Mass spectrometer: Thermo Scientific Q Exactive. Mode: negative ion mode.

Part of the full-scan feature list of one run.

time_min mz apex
1.08 124.984 6.0e5
1.08 183.037 3.2e5
1.08 239.059 2.7e5
1.08 304.086 1.7e5
1.09 103.015 3.0e5
1.09 165.041 1.5e5
1.11 127.076 3.7e5
1.13 129.092 2.3e5
1.13 356.171 1.8e5
1.15 125.097 1.2e5
1.23 329.152 1.1e5
1.31 118.918 1.3e5
1.33 112.955 2.5e5
1.36 300.968 1.5e5
1.50 114.936 1.1e5
1.56 210.931 1.5e5
1.58 208.934 3.7e5
1.61 95.952 4.6e5
1.62 235.953 3.1e5
1.69 194.906 1.7e5
1.69 80.917 1.2e5
1.72 172.958 2.0e5
1.73 250.981 1.2e5
1.77 154.947 1.1e5
1.82 122.976 1.2e5
1.84 196.994 1.7e5
1.92 666.059 1.4e5
1.92 498.930 1.4e5
1.93 273.127 6.1e5
1.93 222.093 1.1e5
1.95 273.629 1.7e5
1.95 301.093 1.1e5
1.95 98.949 7.3e5
1.96 100.946 2.4e5
1.96 321.044 2.0e5
1.97 259.111 3.4e5
1.97 295.130 2.9e5
1.97 500.102 1.7e5
1.99 287.114 1.3e5
1.99 300.939 1.3e5
